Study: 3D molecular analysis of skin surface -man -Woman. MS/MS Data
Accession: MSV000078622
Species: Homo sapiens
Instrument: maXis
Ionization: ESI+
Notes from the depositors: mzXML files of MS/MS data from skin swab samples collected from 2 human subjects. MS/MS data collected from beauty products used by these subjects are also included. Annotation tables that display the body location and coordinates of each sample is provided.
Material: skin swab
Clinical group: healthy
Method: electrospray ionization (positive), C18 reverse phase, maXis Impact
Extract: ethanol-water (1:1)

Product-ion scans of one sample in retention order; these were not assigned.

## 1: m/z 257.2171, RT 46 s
{117.095, 71.6}; {121.158, 86.6}; {128.127, 91.6}; {133.087, 75.0}; {156.024, 63.3}; {159.021, 100.0}; {167.998, 68.3}; {173.154, 65.0}; {195.912, 70.0}; {211.186, 73.3}; {223.045, 70.0}; {236.026, 73.3}; {239.147, 80.0}; {255.129, 65.0}

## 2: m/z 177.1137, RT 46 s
{99.861, 31.6}; {113.067, 25.6}; {115.007, 18.8}; {115.978, 30.1}; {116.072, 45.1}; {117.932, 15.0}; {128.963, 42.1}; {131.010, 13.5}; {140.109, 32.3}; {141.089, 28.6}; {157.095, 31.6}; {158.964, 100.0}; {159.137, 46.6}; {175.121, 33.1}

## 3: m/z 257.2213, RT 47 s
{96.025, 45.2}; {117.093, 36.5}; {145.126, 40.0}; {165.091, 35.6}; {171.141, 44.4}; {185.959, 33.9}; {188.991, 44.4}; {189.826, 50.4}; {194.003, 47.0}; {199.167, 45.2}; {202.144, 100.0}; {219.016, 35.6}; {221.968, 35.6}; {239.151, 37.4}

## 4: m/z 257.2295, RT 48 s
{100.996, 77.4}; {122.968, 93.6}; {125.135, 85.5}; {126.976, 77.4}; {146.048, 100.0}; {166.983, 74.2}; {193.119, 72.6}; {199.173, 75.8}; {214.009, 77.4}; {232.119, 71.0}; {236.937, 69.4}; {237.042, 75.8}; {240.180, 83.9}; {255.046, 74.2}

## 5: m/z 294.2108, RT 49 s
{95.873, 20.2}; {99.139, 17.5}; {141.058, 19.8}; {160.135, 100.0}; {161.103, 19.4}; {161.139, 31.3}; {162.178, 10.3}; {201.832, 6.3}; {202.931, 15.1}; {205.984, 17.5}; {255.268, 13.1}; {275.196, 14.3}

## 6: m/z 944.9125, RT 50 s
{420.848, 72.3}; {520.877, 100.0}; {577.845, 76.6}; {609.729, 65.9}; {729.788, 89.3}; {732.769, 89.3}; {741.391, 91.5}; {771.149, 74.4}; {797.307, 76.6}; {824.397, 87.2}; {827.835, 87.2}; {851.110, 91.5}; {866.201, 78.7}; {941.500, 93.6}

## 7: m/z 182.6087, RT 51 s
{78.027, 43.1}; {97.971, 51.4}; {128.052, 38.5}; {141.960, 100.0}; {153.051, 44.9}; {180.820, 5.5}; {181.086, 33.0}

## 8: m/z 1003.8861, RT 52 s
{343.091, 12.2}; {357.072, 11.5}; {465.783, 14.5}; {636.884, 12.2}; {721.436, 10.5}; {778.572, 18.6}; {806.373, 11.8}; {862.778, 18.2}; {903.808, 15.2}; {943.990, 100.0}; {944.987, 22.3}; {945.993, 28.4}; {947.003, 11.5}; {957.571, 12.5}

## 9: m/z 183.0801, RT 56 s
{99.971, 21.6}; {124.052, 23.2}; {136.076, 30.9}; {139.113, 26.8}; {141.096, 26.3}; {141.962, 100.0}; {152.134, 22.7}; {157.974, 22.7}; {159.971, 22.2}; {161.976, 23.2}; {162.009, 25.8}; {165.006, 24.2}; {181.085, 38.1}; {181.168, 25.8}

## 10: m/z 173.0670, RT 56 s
{115.041, 87.5}; {125.060, 72.9}; {128.953, 60.4}; {130.010, 79.2}; {132.008, 100.0}

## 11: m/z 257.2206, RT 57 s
{111.081, 81.8}; {117.095, 81.8}; {131.113, 76.3}; {140.119, 83.6}; {149.135, 80.0}; {159.019, 80.0}; {187.929, 100.0}; {195.102, 78.2}; {214.985, 87.2}; {220.217, 81.8}; {221.138, 87.2}; {237.217, 83.6}; {238.029, 92.7}; {255.237, 94.5}

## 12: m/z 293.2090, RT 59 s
{159.034, 12.2}; {160.135, 100.0}; {161.136, 26.4}; {182.080, 11.6}; {189.999, 17.2}; {231.145, 13.9}; {234.079, 15.8}; {245.876, 10.2}; {249.160, 10.9}; {252.988, 13.5}; {255.914, 16.2}; {273.219, 14.2}; {274.209, 13.9}; {277.147, 11.6}
